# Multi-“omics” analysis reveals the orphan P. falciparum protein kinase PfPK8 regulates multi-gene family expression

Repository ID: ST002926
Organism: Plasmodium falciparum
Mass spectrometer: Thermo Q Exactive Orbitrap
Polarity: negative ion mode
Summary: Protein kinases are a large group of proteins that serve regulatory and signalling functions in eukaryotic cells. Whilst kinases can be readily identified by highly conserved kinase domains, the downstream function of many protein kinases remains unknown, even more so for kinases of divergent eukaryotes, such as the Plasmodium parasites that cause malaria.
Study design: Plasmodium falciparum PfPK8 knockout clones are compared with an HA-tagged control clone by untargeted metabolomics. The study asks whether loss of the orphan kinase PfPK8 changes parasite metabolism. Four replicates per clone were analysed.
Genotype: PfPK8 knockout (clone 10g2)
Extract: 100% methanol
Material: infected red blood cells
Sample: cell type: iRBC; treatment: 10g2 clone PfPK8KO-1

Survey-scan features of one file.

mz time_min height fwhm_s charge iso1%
299.092 10.56 8.8e6 20 1 11
237.066 10.56 8.8e6 4 1 6
237.124 10.56 5.1e6 7 - -
475.118 10.56 6.6e5 8 - -
713.289 10.58 2.4e6 20 1 33
951.388 10.58 1.5e6 21 1 39
237.045 10.58 1.4e6 5 - -
1189.488 10.58 6.9e5 41 1 87
497.172 10.76 1.1e6 11 1 22
259.073 10.80 1.1e6 21 1 8
915.597 10.80 1.0e6 17 1 51
620.272 10.81 7.2e5 13 1 32
130.087 10.86 1.2e7 15 1 7
267.074 10.86 1.3e6 13 1 13
259.130 10.86 6.4e5 18 1 13
135.031 10.88 6.8e5 12 1 7
514.326 10.89 1.0e6 74 1 26
382.173 10.92 4.4e6 16 1 19
233.078 10.92 8.8e5 16 1 9
438.236 10.92 7.3e5 19 1 24
437.168 11.06 6.3e5 17 1 23
245.114 11.13 5.5e5 19 - -
332.147 11.17 1.6e6 21 1 14
130.087 11.31 6.9e6 15 1 7
451.329 11.34 1.6e6 78 - -
513.330 11.34 7.8e5 78 - -
677.497 11.34 7.7e5 82 1 42
739.498 11.34 6.3e5 81 - -
740.497 11.34 5.8e5 74 1 38
185.093 11.41 4.1e6 17 1 9
215.104 11.43 3.4e6 19 1 10
148.044 11.54 1.1e6 13 1 10
203.083 11.59 3.7e6 15 1 12
175.073 11.63 7.2e5 20 1 8
165.019 11.86 1.3e6 99 - -
205.083 11.86 8.1e5 18 1 8
242.078 11.86 7.4e5 13 1 10
211.084 11.88 1.1e6 21 1 9
225.100 11.91 1.0e6 15 1 11
166.054 11.98 1.2e6 88 - -
135.030 12.03 2.0e6 17 1 5
96.970 12.08 1.6e6 6 - -
251.115 12.08 5.4e5 16 1 12
197.808 12.16 1.3e6 3 - -
195.811 12.16 1.0e6 3 - -
199.805 12.16 6.7e5 3 - -
98.967 12.18 1.7e6 6 - -
305.045 12.20 1.1e6 50 - -
197.808 12.26 2.0e6 4 - -
195.811 12.26 1.5e6 4 - -
150.042 12.26 1.1e6 16 1 6
199.805 12.26 9.0e5 4 - -
246.059 12.33 1.2e6 38 1 10
389.168 12.36 5.7e5 18 1 17
128.072 12.38 7.6e5 13 1 9
96.970 12.41 1.4e7 13 - -
98.967 12.41 5.8e6 13 - -
179.056 12.41 4.0e6 15 1 7
488.309 12.41 1.2e6 58 - -
92.928 12.41 5.7e5 10 - -
245.043 12.42 4.2e6 13 1 7
713.474 12.42 3.5e6 50 1 43
217.049 12.42 1.2e6 36 1 7
371.219 12.42 8.9e5 45 - -
171.078 12.42 5.9e5 12 1 8
385.235 12.44 7.4e5 168 - -
302.136 12.44 6.6e5 14 1 18
197.808 12.48 4.6e6 4 - -
195.811 12.48 3.6e6 4 - -
199.805 12.48 2.2e6 4 - -
160.842 12.48 5.3e5 4 - -
116.072 12.49 4.0e6 13 - -
232.094 12.49 1.2e6 18 1 10
94.925 12.49 5.6e5 9 - -
92.928 12.55 8.7e5 9 - -
318.061 12.55 7.9e5 11 1 14
282.085 12.55 6.0e5 13 - -
96.970 12.57 2.2e7 10 1 1
145.062 12.59 8.5e5 14 - -
330.061 12.60 1.5e6 12 1 12
94.925 12.60 6.9e5 7 - -
112.977 12.60 5.9e5 4 - -
346.056 12.62 8.8e5 25 1 13
96.970 12.64 1.8e7 9 - -
98.967 12.64 7.3e6 12 1 2
197.808 12.65 8.5e6 4 - -
195.811 12.65 6.6e6 4 - -
199.805 12.65 4.2e6 4 - -
160.842 12.65 1.0e6 6 - -
112.977 12.65 6.5e5 18 - -
321.049 12.68 4.4e6 13 1 11
229.083 12.68 7.3e5 47 - -
201.088 12.68 5.1e5 11 1 9
114.056 12.71 1.1e6 13 1 7
275.089 12.74 1.4e6 17 1 13
174.986 12.76 1.0e6 53 - -
112.986 12.78 2.9e7 41 1 2
325.116 12.78 1.0e7 11 1 14
197.808 12.78 2.5e6 4 - -
195.811 12.78 2.0e6 4 - -
199.805 12.78 1.3e6 4 - -
89.024 12.78 6.0e5 31 - -
376.136 12.84 4.3e6 11 1 16
89.024 12.84 5.8e5 4 - -
487.306 12.85 4.0e6 60 - -
489.303 12.85 1.4e6 60 - -
245.078 12.85 1.1e6 14 1 10
176.057 12.87 6.0e5 17 1 8
180.067 12.94 6.0e6 14 1 12
202.049 12.98 5.6e5 11 1 15
175.073 13.00 1.2e6 16 1 7
318.077 13.08 6.8e5 17 1 11
228.099 13.11 2.7e6 15 1 10
166.054 13.11 7.3e5 69 - -
195.051 13.13 9.2e5 15 1 8
225.161 13.23 6.6e5 162 1 14
677.497 13.23 5.9e5 66 1 41
165.041 13.23 5.8e5 14 1 6
514.326 13.25 6.2e5 36 - -
513.330 13.30 5.5e5 62 - -
231.099 13.37 2.0e6 16 1 10
328.059 13.39 6.4e5 22 - -
211.084 13.45 5.9e5 13 1 9
245.078 13.52 8.9e5 12 1 8
346.056 13.57 2.1e7 14 1 12
693.119 13.57 1.9e6 10 1 27
653.140 13.57 1.1e6 15 1 24
368.038 13.57 8.5e5 17 1 13
383.114 13.58 2.9e6 15 1 18
730.178 13.58 5.8e5 10 1 32
275.089 13.66 2.7e6 12 1 12
195.051 13.71 1.2e7 14 1 7
246.062 13.76 2.8e6 14 1 10
244.167 13.76 1.4e6 14 1 12
231.062 13.84 1.8e6 11 1 9
181.072 13.84 6.2e5 14 1 10
249.055 13.87 1.1e6 12 1 10
261.073 13.92 1.5e7 12 1 10
993.658 13.95 6.2e5 9 2 76
301.054 13.98 1.2e6 14 1 12
112.986 14.00 1.1e7 174 - -
150.023 14.01 1.3e6 13 2 11
662.102 14.03 3.4e7 14 1 27
540.053 14.03 7.9e6 14 1 20
306.105 14.03 9.0e5 6 - -
969.187 14.04 3.5e6 14 1 40
306.018 14.06 5.8e5 13 - -
152.535 14.07 5.5e6 12 2 12
272.089 14.07 2.6e6 13 1 12
306.076 14.09 1.3e8 14 1 12
488.236 14.09 1.1e6 13 1 25
613.161 14.12 5.6e6 13 1 26
306.113 14.14 1.8e6 5 1 10
459.258 14.22 5.2e5 16 1 32
471.105 14.24 3.1e6 12 1 18
412.032 14.24 1.3e6 13 1 15
382.101 14.25 1.1e6 11 1 19
778.189 14.25 6.0e5 11 1 33
328.059 14.29 6.5e5 26 1 13
130.051 14.33 2.0e6 11 1 6
326.110 14.33 1.7e6 20 1 11
102.056 14.33 1.0e6 5 - -
618.158 14.33 9.3e5 9 1 24
318.096 14.38 1.0e6 13 1 11
118.051 14.40 2.5e6 12 1 6
403.149 14.40 9.7e5 10 1 15
185.057 14.40 5.5e5 12 - -
203.067 14.41 1.0e6 11 1 9
598.383 14.41 8.1e5 18 1 38
824.551 14.43 6.1e5 16 - -
146.046 14.44 1.2e8 14 1 6
128.035 14.44 5.8e6 15 1 6
315.082 14.44 2.6e6 14 - -
102.056 14.44 1.9e6 10 1 5
293.099 14.44 1.0e6 11 1 14
146.034 14.49 2.0e6 10 - -
146.057 14.49 1.6e6 10 - -
423.030 14.49 7.1e5 14 - -
146.065 14.49 6.9e5 13 - -
304.115 14.51 1.3e6 12 1 12
247.094 14.54 5.1e6 12 1 10
165.019 14.54 1.3e6 121 - -
373.209 14.56 7.8e5 12 1 19
188.068 14.56 6.0e5 10 1 7
168.028 14.56 5.8e5 20 - -
300.120 14.57 7.2e5 16 1 14
306.050 14.62 9.5e5 11 1 10
301.066 14.62 5.7e5 7 1 11
273.038 14.62 5.1e5 11 1 10
132.039 14.63 5.7e5 6 - -
584.367 14.65 6.9e5 14 1 36
417.163 14.65 6.9e5 11 1 19
89.024 14.66 7.6e5 35 - -
179.056 14.68 1.3e6 18 1 7
88.040 14.68 9.8e5 13 1 5
287.050 14.68 8.9e5 8 1 10
312.094 14.68 8.5e5 12 1 12
132.022 14.68 7.0e5 7 - -
171.006 14.70 7.6e6 11 1 4
304.044 14.70 2.2e6 8 1 10
154.062 14.73 5.4e6 30 - -
89.024 14.73 7.0e5 10 - -
132.030 14.74 6.9e7 15 1 4
448.134 14.74 5.4e5 7 1 14
315.097 14.76 1.8e6 9 1 11
115.004 14.76 7.7e5 14 - -
96.969 14.77 7.1e6 5 - -
606.074 14.77 3.9e6 15 1 22
132.041 14.80 9.1e5 7 - -
302.534 14.80 8.4e5 12 2 22
117.019 14.84 1.0e7 12 1 5
96.969 14.84 9.6e6 5 - -
152.012 14.84 7.1e5 12 - -
244.059 14.85 2.3e7 12 1 7
182.059 14.85 9.5e6 12 1 6
298.070 14.85 2.8e6 15 1 12
426.022 14.85 1.8e6 14 1 13
228.064 14.85 1.8e6 13 1 8
122.985 14.85 9.5e5 13 1 3
280.036 14.85 6.9e5 10 1 5
506.095 14.85 5.4e5 12 1 18
323.029 14.87 1.1e7 13 1 11
427.125 14.87 1.2e6 10 1 13
548.191 14.87 6.4e5 8 1 19
365.125 14.87 6.2e5 9 - -
243.099 14.88 3.1e6 14 1 13
147.030 14.88 1.1e6 13 1 7
511.194 14.93 5.2e5 9 1 21
328.128 14.94 2.9e6 10 1 12
128.035 14.96 7.2e5 14 1 7
259.023 14.96 5.2e5 11 1 9
145.062 14.98 3.7e7 11 1 6
261.038 14.98 9.9e6 11 1 7
127.051 14.99 1.2e6 11 - -
291.131 14.99 1.0e6 8 1 11
168.043 15.01 1.5e6 20 1 4
334.034 15.07 2.0e6 11 1 14
290.044 15.07 1.1e6 11 1 12
168.991 15.07 6.6e5 11 1 6
171.041 15.10 1.9e6 12 1 7
429.058 15.12 5.8e6 11 1 14
211.001 15.12 1.2e6 12 1 6
189.052 15.12 1.1e6 13 1 8
276.989 15.14 5.5e6 12 1 6
229.083 15.17 2.2e7 15 1 10
347.040 15.17 5.1e6 12 1 13
487.100 15.17 2.5e6 13 1 18
428.026 15.17 8.0e5 11 1 15
113.036 15.17 5.9e5 12 1 7
145.014 15.18 2.3e7 13 1 6
131.046 15.18 8.5e6 13 1 5
101.024 15.18 3.1e6 13 1 4
313.081 15.18 5.1e5 12 - -
483.185 15.25 2.5e6 13 1 23
203.068 15.26 1.6e6 12 1 9
229.012 15.34 2.7e6 15 1 6
233.078 15.34 5.3e5 15 1 9
242.151 15.36 1.8e6 18 1 13
96.969 15.37 8.1e5 4 - -
514.326 15.37 8.0e5 12 1 29
219.062 15.44 9.9e5 8 1 8
246.073 15.44 7.5e5 12 - -
216.928 15.47 5.1e5 7 - -
326.989 15.48 1.3e6 8 1 6
412.883 15.48 8.9e5 13 - -
314.906 15.48 6.0e5 11 - -
96.961 15.55 1.3e6 13 - -
96.975 15.57 1.1e6 10 - -
488.877 15.58 3.9e6 12 - -
512.823 15.58 1.4e6 12 1 7
214.049 15.58 1.1e6 13 - -
414.846 15.58 9.5e5 12 - -
610.800 15.58 7.9e5 12 - -
782.808 15.58 5.3e5 9 - -
292.924 15.60 2.8e7 13 1 1
390.900 15.60 8.6e6 13 1 1
586.854 15.60 1.9e6 11 - -
322.045 15.60 1.6e6 12 1 11
115.004 15.60 1.4e6 14 - -
684.831 15.60 9.1e5 9 - -
230.991 15.60 8.5e5 13 - -
158.925 15.60 7.3e5 12 - -
96.969 15.61 7.1e7 13 1 0
194.947 15.61 5.7e7 12 1 0
176.936 15.61 2.2e7 12 1 0
317.058 15.61 4.4e6 12 1 9
415.035 15.61 1.6e6 12 1 12
420.021 15.61 5.5e5 10 1 8
158.025 15.63 1.0e6 11 2 11
237.092 15.63 5.9e5 12 - -
133.014 15.64 2.2e7 15 1 5
96.963 15.64 1.8e6 10 - -
104.035 15.66 1.1e6 12 - -
96.964 15.69 9.1e5 11 - -
629.897 15.69 9.0e5 9 - -
727.874 15.69 7.3e5 7 - -
531.920 15.71 1.3e6 9 1 5
259.023 15.72 7.1e5 13 - -
433.943 15.74 9.9e5 11 1 6
770.916 15.74 8.0e5 9 - -
672.939 15.75 1.1e6 10 1 6
911.935 15.75 5.9e5 8 1 10
140.012 15.77 2.3e7 12 1 2
237.989 15.77 5.9e6 14 1 2
335.966 15.77 1.1e6 15 1 2
574.962 15.77 6.0e5 12 1 9
281.031 15.80 1.6e6 10 1 5
715.981 15.80 7.9e5 10 1 10
813.958 15.80 7.7e5 11 1 9
346.126 15.87 6.4e5 12 1 15
333.060 15.87 5.2e5 10 1 11
289.033 15.98 1.9e6 12 1 8
387.010 15.98 1.0e6 11 1 8
565.048 16.00 7.9e6 12 1 19
96.969 16.07 5.1e6 34 - -
445.053 16.12 8.2e6 12 1 14
402.995 16.12 1.2e6 12 1 11
184.002 16.15 1.8e6 12 1 4
239.017 16.15 9.2e5 13 1 7
281.979 16.15 5.5e5 13 1 6
387.118 16.25 3.2e6 12 1 13
189.052 16.27 3.0e6 11 1 6
260.125 16.33 1.1e6 12 1 10
175.036 16.35 2.5e6 12 1 5
132.030 16.35 9.8e5 12 1 5
303.083 16.39 5.1e5 14 1 13
362.051 16.43 2.8e6 12 1 12
742.069 16.50 8.8e5 13 1 28
259.023 16.58 2.5e6 13 1 7
372.141 16.58 1.4e6 12 1 17
357.000 16.58 5.7e5 13 1 8
184.986 16.60 1.4e6 24 1 3
241.012 16.68 1.2e6 12 1 7
202.120 16.73 5.9e5 16 1 8
96.960 16.77 7.3e5 21 - -
338.067 16.80 1.6e6 12 1 13
425.081 16.80 1.2e6 13 1 16
96.969 16.84 2.1e6 8 - -
96.960 16.92 1.9e6 10 - -
179.056 16.96 2.1e6 12 1 7
259.023 16.97 2.9e6 11 1 7
549.297 16.99 1.2e6 38 1 30
356.989 16.99 8.4e5 9 1 7
261.073 17.00 1.1e6 20 1 11
247.057 17.02 2.4e6 12 1 9
96.960 17.02 2.4e6 6 - -
775.466 17.02 5.7e5 84 1 42
229.047 17.04 5.4e5 12 1 9
345.023 17.04 5.3e5 11 1 10
611.145 17.14 5.2e6 13 1 27
709.116 17.14 1.2e6 13 1 28
305.069 17.14 5.6e5 12 2 28
166.975 17.17 5.5e5 12 1 5
96.960 17.41 4.6e6 9 - -
194.937 17.42 6.4e5 56 - -
216.909 17.51 2.0e6 15 - -
118.942 17.51 5.3e5 51 - -
194.928 17.52 1.2e7 12 - -
96.960 17.52 7.7e6 10 1 0
196.923 17.52 9.8e5 12 - -
191.020 17.69 7.9e6 14 1 7
354.061 17.71 1.9e6 12 1 13
96.969 17.75 1.2e6 8 - -
96.969 17.96 1.1e6 9 - -
96.960 18.09 1.2e6 5 - -
96.969 18.11 1.1e6 7 - -
422.088 18.11 7.7e5 12 1 17
96.969 18.24 1.1e6 14 - -
96.960 18.57 8.9e5 19 - -
96.969 18.69 1.0e6 18 - -
96.960 18.90 8.0e5 6 - -
96.969 18.97 9.6e5 40 - -
96.960 19.04 7.8e5 43 - -
96.969 19.57 8.1e5 5 - -
514.326 19.60 5.9e5 162 1 26
513.330 19.65 5.7e5 197 - -
96.969 19.74 8.2e5 14 - -
451.329 19.77 1.1e6 194 - -
96.960 19.82 5.9e5 19 - -
96.969 20.02 7.2e5 5 - -
96.970 20.12 7.2e5 27 - -
96.960 20.12 5.9e5 19 - -
96.960 20.52 5.5e5 11 - -
96.960 20.79 5.7e5 23 - -
307.151 21.14 9.3e5 30 - -
96.969 21.17 6.0e5 33 - -
96.960 21.51 5.2e5 14 - -
96.970 21.72 5.3e5 10 - -
145.098 22.69 4.3e6 11 1 7
195.086 23.64 5.4e5 28 1 8
173.104 23.67 9.0e6 19 1 6
131.083 23.67 6.7e5 19 - -
347.216 23.68 6.6e5 16 1 15
356.904 26.14 9.5e5 18 - -
188.957 26.14 8.6e5 9 - -
228.956 26.15 1.0e6 18 - -
507.836 26.17 5.6e5 14 - -
295.405 26.18 6.4e5 13 - -
613.800 26.20 7.4e5 13 1 63
188.962 26.20 6.9e5 7 - -
